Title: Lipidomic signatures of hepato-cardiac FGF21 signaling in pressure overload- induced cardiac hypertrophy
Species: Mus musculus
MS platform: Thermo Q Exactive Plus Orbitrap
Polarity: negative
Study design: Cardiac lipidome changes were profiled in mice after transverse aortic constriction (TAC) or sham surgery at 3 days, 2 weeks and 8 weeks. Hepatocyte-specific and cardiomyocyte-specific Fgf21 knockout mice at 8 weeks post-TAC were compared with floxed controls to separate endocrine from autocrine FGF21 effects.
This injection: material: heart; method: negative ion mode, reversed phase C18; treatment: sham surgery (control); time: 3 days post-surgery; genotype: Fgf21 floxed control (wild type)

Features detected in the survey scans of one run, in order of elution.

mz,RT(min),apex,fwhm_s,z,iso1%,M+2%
543.0282,5.66,6.5e4,39,-,-,-
693.0380,5.66,6.4e4,58,-,-,-
228.9920,5.66,6.4e4,25,-,-,-
365.0050,5.66,6.3e4,42,-,-,-
349.0135,5.67,1.1e5,10,-,-,-
791.5072,5.67,1.0e5,16,-,-,-
557.0255,5.67,8.3e4,22,-,-,-
537.0386,5.67,6.6e4,9,-,-,-
854.4957,5.68,2.2e5,11,1,53,-
764.5244,5.68,1.3e5,10,1,56,-
367.0041,5.68,9.2e4,47,-,-,-
595.0403,5.68,8.2e4,72,-,-,-
449.0237,5.68,8.1e4,30,-,-,-
475.0221,5.68,7.6e4,60,-,-,-
334.9979,5.68,6.6e4,6,-,-,-
884.4404,5.69,2.1e5,6,1,46,-
405.0174,5.69,1.4e5,49,-,-,-
509.0441,5.69,8.3e4,19,-,-,-
274.9960,5.69,7.9e4,50,-,-,-
591.0475,5.69,7.7e4,53,-,-,-
585.0196,5.69,7.4e4,11,-,-,-
627.0291,5.69,7.4e4,37,-,-,-
157.8997,5.69,7.3e4,7,-,-,-
523.0231,5.69,7.2e4,8,-,-,-
645.0374,5.69,6.7e4,12,-,-,-
331.0228,5.69,6.5e4,8,-,-,-
705.0574,5.69,6.4e4,14,-,-,-
293.1763,5.70,1.2e5,24,-,-,-
445.0320,5.70,9.1e4,35,-,-,-
385.0116,5.70,8.5e4,89,-,-,-
463.0229,5.70,8.4e4,48,-,-,-
331.0029,5.70,7.7e4,39,-,-,-
553.0316,5.70,7.7e4,8,-,-,-
932.4001,5.70,7.6e4,7,1,54,-
555.0291,5.70,7.5e4,45,-,-,-
252.9940,5.70,7.5e4,5,-,-,-
655.0411,5.70,7.4e4,21,-,-,-
299.0163,5.70,7.3e4,6,-,-,-
571.0411,5.70,7.3e4,68,-,-,-
575.0349,5.70,6.9e4,30,-,-,-
549.0378,5.70,6.8e4,74,-,-,-
481.3330,5.70,6.6e4,7,-,-,-
170.9863,5.71,1.9e5,106,-,-,-
946.4550,5.71,1.6e5,5,1,77,-
577.0320,5.71,9.2e4,25,-,-,-
268.9858,5.71,8.9e4,15,-,-,-
481.0130,5.71,8.2e4,44,-,-,-
647.0361,5.71,7.4e4,5,-,-,-
461.0437,5.71,7.2e4,53,-,-,-
613.0138,5.71,6.8e4,8,-,-,-
575.0164,5.71,6.5e4,8,-,-,-
285.0006,5.71,6.3e4,9,-,-,-
587.0150,5.71,6.3e4,7,-,-,-
565.0125,5.71,6.2e4,49,-,-,-
795.5185,5.73,2.3e5,8,1,45,-
431.0162,5.73,1.3e5,11,-,-,-
267.0099,5.73,7.8e4,13,-,-,-
587.0362,5.73,7.0e4,11,-,-,-
563.0162,5.73,7.0e4,18,-,-,-
477.0382,5.73,6.8e4,10,-,-,-
573.0565,5.73,6.7e4,13,-,-,-
607.0596,5.73,6.7e4,70,-,-,-
567.0286,5.73,6.4e4,22,-,-,-
800.5251,5.74,1.6e5,5,-,-,-
433.0120,5.74,1.3e5,73,-,-,-
545.0258,5.74,1.0e5,12,-,-,-
675.0474,5.74,9.9e4,48,-,-,-
527.0349,5.74,9.8e4,21,-,-,-
965.5413,5.74,8.6e4,6,-,-,-
217.0087,5.74,7.8e4,40,-,-,-
435.0277,5.74,7.7e4,88,-,-,-
489.0385,5.74,7.7e4,8,-,-,-
485.0249,5.74,7.6e4,99,-,-,-
527.0154,5.74,7.3e4,91,-,-,-
999.4913,5.75,1.2e5,10,1,59,-
399.0106,5.75,9.6e4,9,-,-,-
413.0258,5.75,8.4e4,24,-,-,-
499.0408,5.75,6.4e4,6,-,-,-
744.4986,5.76,1.5e5,8,-,-,-
827.5560,5.76,1.3e5,9,-,-,-
579.0281,5.76,1.1e5,87,-,-,-
223.0194,5.76,8.4e4,87,-,-,-
595.0230,5.76,7.9e4,19,-,-,-
249.0156,5.76,7.9e4,99,-,-,-
715.0411,5.76,7.3e4,29,-,-,-
451.0030,5.76,7.3e4,61,-,-,-
641.0449,5.76,7.2e4,72,-,-,-
379.0407,5.76,6.9e4,3,-,-,-
467.0143,5.76,6.7e4,102,-,-,-
619.0415,5.76,6.7e4,10,-,-,-
260.9992,5.76,6.5e4,17,-,-,-
289.0119,5.77,9.6e4,35,-,-,-
505.0119,5.77,9.2e4,73,-,-,-
803.5545,5.77,8.3e4,8,-,-,-
164.8943,5.77,7.6e4,11,-,-,-
345.0186,5.77,7.4e4,7,-,-,-
445.0122,5.77,7.2e4,56,-,-,-
621.0382,5.77,6.8e4,17,-,-,-
256.9855,5.77,6.6e4,21,-,-,-
461.0069,5.77,6.5e4,9,-,-,-
212.9972,5.79,1.2e5,3,-,-,-
429.0371,5.79,9.0e4,60,-,-,-
313.0123,5.79,7.7e4,34,-,-,-
973.4749,5.79,7.0e4,5,-,-,-
479.0151,5.79,6.9e4,5,-,-,-
228.9919,5.79,6.4e4,19,-,-,-
447.0089,5.79,6.2e4,8,-,-,-
190.9928,5.80,7.0e4,73,-,-,-
344.9986,5.80,6.8e4,57,-,-,-
239.0143,5.80,6.5e4,30,-,-,-
359.0145,5.80,6.4e4,15,-,-,-
192.9885,5.81,1.1e5,41,-,-,-
651.0286,5.81,8.1e4,25,-,-,-
834.5671,5.83,2.4e5,15,-,-,-
205.0086,5.83,9.9e4,62,-,-,-
353.0049,5.83,9.9e4,54,-,-,-
312.9923,5.83,6.4e4,18,-,-,-
316.9871,5.83,6.3e4,10,-,-,-
529.0310,5.84,9.8e4,45,-,-,-
686.4775,5.84,8.4e4,8,-,-,-
834.5305,5.84,7.4e4,24,-,-,-
351.0457,5.84,6.9e4,20,-,-,-
1025.5084,5.85,7.7e4,6,-,-,-
319.0391,5.85,7.2e4,42,-,-,-
894.4345,5.85,6.3e4,4,-,-,-
835.5704,5.86,1.2e5,16,-,-,-
892.5480,5.86,1.1e5,6,1,64,-
287.9040,5.86,7.9e4,8,-,-,-
778.5698,5.87,1.7e5,6,1,57,-
198.8636,5.87,1.2e5,6,-,-,-
212.9972,5.87,1.0e5,9,-,-,-
259.9011,5.87,8.2e4,8,-,-,-
467.0339,5.87,7.1e4,21,-,-,-
202.8565,5.87,6.7e4,4,-,-,-
271.0013,5.87,6.6e4,23,-,-,-
301.9560,5.87,6.4e4,4,-,-,-
1024.5078,5.87,6.4e4,4,-,-,-
207.1383,5.87,6.3e4,50,-,-,-
201.8582,5.88,2.5e5,6,-,-,-
180.9883,5.88,1.1e5,117,-,-,-
199.8502,5.88,1.0e5,8,-,-,-
230.9882,5.88,9.1e4,5,-,-,-
284.9972,5.88,8.4e4,65,-,-,-
295.0014,5.88,7.9e4,36,-,-,-
224.9951,5.88,7.3e4,80,-,-,-
377.0049,5.88,7.2e4,12,-,-,-
375.0093,5.88,7.1e4,27,-,-,-
278.9900,5.88,6.2e4,21,-,-,-
215.8453,5.89,1.5e5,8,-,-,-
813.4913,5.89,6.7e4,7,-,-,-
283.0014,5.90,1.5e5,33,-,-,-
848.5465,5.90,1.4e5,14,-,-,-
244.9852,5.90,6.9e4,30,-,-,-
273.0170,5.92,1.3e5,57,-,-,-
790.5400,5.93,1.9e5,11,1,55,-
300.9920,5.93,9.7e4,56,-,-,-
379.0208,5.93,7.2e4,29,-,-,-
776.5252,5.93,7.1e4,8,-,-,-
527.0351,5.93,6.7e4,28,-,-,-
363.0095,5.94,8.6e4,48,-,-,-
230.9876,5.94,8.5e4,5,-,-,-
236.9954,5.94,7.6e4,22,-,-,-
449.0239,5.94,7.5e4,24,-,-,-
539.0351,5.94,6.9e4,32,-,-,-
593.0252,5.94,6.9e4,7,-,-,-
185.0021,5.94,6.3e4,34,-,-,-
693.0382,5.94,6.3e4,3,-,-,-
816.5344,5.95,1.1e5,8,1,40,-
581.0246,5.95,6.2e4,34,-,-,-
766.5414,5.97,1.6e5,10,1,47,-
315.0079,5.97,8.8e4,38,-,-,-
367.0206,5.97,7.3e4,38,-,-,-
499.0213,5.97,7.0e4,23,-,-,-
397.0117,5.97,6.7e4,36,-,-,-
976.4928,5.98,1.9e5,12,1,51,-
885.5517,5.98,1.7e5,10,1,66,-
230.9880,5.98,9.5e4,7,-,-,-
629.0254,5.98,8.3e4,90,-,-,-
274.9960,5.98,8.0e4,33,-,-,-
633.0374,5.98,7.7e4,86,-,-,-
533.0060,5.98,6.6e4,20,-,-,-
974.4929,6.00,1.9e5,12,-,-,-
229.0090,6.00,1.1e5,102,-,-,-
255.0262,6.00,9.0e4,85,-,-,-
245.0040,6.00,8.8e4,6,-,-,-
814.5530,6.00,7.4e4,10,-,-,-
347.0141,6.00,7.2e4,85,-,-,-
336.9936,6.00,6.5e4,30,-,-,-
579.0649,6.00,6.4e4,26,-,-,-
173.9251,6.01,1.5e5,21,-,-,-
187.9773,6.01,1.3e5,12,-,-,-
796.5152,6.01,1.1e5,11,1,43,-
195.0066,6.01,7.7e4,33,-,-,-
639.0660,6.01,6.5e4,16,-,-,-
571.0413,6.01,6.3e4,14,-,-,-
233.0039,6.02,1.8e5,126,-,-,-
940.5391,6.02,1.6e5,10,1,66,-
399.0104,6.02,7.2e4,24,-,-,-
287.0327,6.02,6.6e4,19,-,-,-
894.5496,6.03,1.1e5,12,-,-,-
